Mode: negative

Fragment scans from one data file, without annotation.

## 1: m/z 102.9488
58.9585 999
87.9253 900
69.9318 287
70.9099 119
96.9933 52
85.1218 52
101.0498 50
56.9428 46
78.8913 26

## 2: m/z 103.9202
103.9204 999
87.9252 73
77.9226 38
96.0010 33

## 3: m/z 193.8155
158.8465 999
193.8155 218
75.0084 65
78.9588 55
160.8425 29

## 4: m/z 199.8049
162.8390 999
164.8360 918
199.8050 447

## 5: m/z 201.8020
164.8360 999
166.8331 320
201.8020 307

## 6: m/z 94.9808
79.9572 999
94.9807 661

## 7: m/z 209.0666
127.8703 999
68.9812 514
129.8672 486
164.8364 424
59.0133 363
69.9655 211
149.1009 70
146.0822 64
161.8563 48
159.8596 45
77.0173 41
130.9226 37
114.9518 36
165.9095 33
201.0567 33

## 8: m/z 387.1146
68.9841 999
78.9587 676
68.9771 560
305.6811 540
338.0308 484

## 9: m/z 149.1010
59.0132 999
71.4584 394
50.2604 274
91.9457 269
71.6779 261
91.8695 227
61.2886 224
93.6959 211
71.4883 204
108.4159 200
81.1927 200

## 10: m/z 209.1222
127.8704 999
129.8672 518
164.8362 348
159.8602 74
79.0973 48

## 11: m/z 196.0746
160.8421 999
162.8391 319
112.9563 35
78.9589 24

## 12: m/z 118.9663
69.1360 999
69.1271 933
69.9408 262
97.2225 153
74.7052 101
73.6557 92
68.8478 88
56.0223 85
83.2766 85
88.3916 84
104.4695 83
106.5583 83
50.1179 83
71.6662 81
75.6497 75
55.6424 75

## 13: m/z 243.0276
132.9179 999
78.9588 207
89.9740 103
50.9111 91
93.0040 91
150.0427 88
239.8632 78

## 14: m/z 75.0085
75.0085 999
72.9928 81
69.7564 29
69.8081 18

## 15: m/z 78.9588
78.9589 999
62.9637 9

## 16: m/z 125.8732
125.8732 999
70.0582 140
114.9512 60
79.8885 35
64.0122 35
116.0703 34
119.8345 32

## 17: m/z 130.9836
118.9665 999
90.9715 115

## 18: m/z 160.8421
160.8420 999
70.2855 14
70.3121 14

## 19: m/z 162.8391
162.8390 999
69.5705 20
69.9096 18

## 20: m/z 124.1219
114.9516 999
96.9601 864
124.1217 299
79.9573 135
62.0626 27

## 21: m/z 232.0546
114.9515 999
142.9465 352
98.9566 270
96.9410 119
222.0696 109
69.9728 55
204.0590 53
123.9517 38

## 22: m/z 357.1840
114.9515 999
222.0707 293
311.1774 179
204.0589 91
98.9564 77
142.9476 49
96.9409 45
250.0652 35
124.1212 25
171.9636 20

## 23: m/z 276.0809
114.9518 999
168.9625 397
160.9127 306
111.0189 263
194.8899 235
160.8419 232

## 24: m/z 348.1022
168.9621 999
114.9515 582
196.9933 459
304.1123 262
276.0805 184
140.9670 152
348.1028 112
122.9564 80
142.9827 72
166.9836 57
150.9883 56
96.9409 50
153.9733 41
257.0992 40
180.9866 36
168.9998 26
148.9729 24
153.0034 23
250.0999 21

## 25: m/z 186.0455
115.0208 999
114.0244 307
186.0456 175
99.9260 59
71.0134 45
132.9174 29
158.9334 27
78.9589 27

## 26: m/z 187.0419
115.0208 999
187.0418 665
87.9253 127
71.0136 51
132.9177 31
116.0717 31
78.9586 22
99.9256 22

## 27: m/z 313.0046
114.9516 999
168.9621 837
223.0091 553
196.9935 491
225.0247 354
140.9674 330
240.9834 229
166.9827 182
122.9567 167
178.9829 138
150.9878 129
142.9829 115
96.9410 110
269.0145 95
148.9725 89
152.9672 87
168.9984 63
89.0241 46
153.0038 46
167.0197 43
179.0196 39
180.9988 39
195.0146 37
177.0034 33
313.0064 32
141.0034 23
124.9721 23

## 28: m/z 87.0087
87.0087 999
69.7950 914
69.7881 914
82.5483 176
73.9405 170
59.5025 166
71.6725 145
69.3241 145
81.7403 140

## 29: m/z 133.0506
69.4875 999
52.7060 170
76.2496 161
53.3270 155
50.3058 152

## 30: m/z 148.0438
69.7265 999
106.6909 162
82.3620 148

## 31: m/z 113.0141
113.0141 999
70.2490 112
60.3696 24
69.3609 23
97.4988 22
71.7491 22

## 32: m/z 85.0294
71.0164 999
71.7798 312
62.3478 281

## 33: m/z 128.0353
128.0352 999
69.9244 211
70.2351 171
70.2231 116
99.2832 34
50.0443 34
51.1572 32
89.1912 31
70.6007 30
93.5660 30
66.1363 30
61.3658 29
53.8538 28
115.4121 28
111.4008 27
81.7088 27
100.7786 26

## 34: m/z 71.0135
71.0135 999
69.4592 730
53.4120 77

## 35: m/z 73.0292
73.0292 999
69.5976 119
55.0184 23
71.5179 18
63.9225 17
57.7696 15
52.3457 15
59.6136 14

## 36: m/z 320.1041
114.9515 999
320.1041 270
170.9779 210
196.9565 125
96.9408 83
98.9565 72
181.9684 69
150.9515 39
274.0988 38
276.1151 37
238.0987 28
197.9633 27
152.9673 25
302.0922 23
123.9514 22
168.9620 20

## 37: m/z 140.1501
69.2694 999
97.2232 145
140.1507 118
69.8868 90
102.2951 86
70.5095 85
58.8181 85
91.8511 82

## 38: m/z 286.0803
196.0850 999
103.9547 258
116.9481 190
134.9144 96
214.0954 91
258.0860 75
87.9248 74
197.1827 54
140.1498 50
190.7824 50
196.8435 42

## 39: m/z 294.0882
114.9516 999
142.9465 447
98.9567 362
266.0931 206
96.9410 116
238.0980 108
220.0878 50
248.0837 45

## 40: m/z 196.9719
106.0413 999
196.9728 120
69.8826 102
65.0143 66
61.9880 45
107.0370 26
78.9590 21
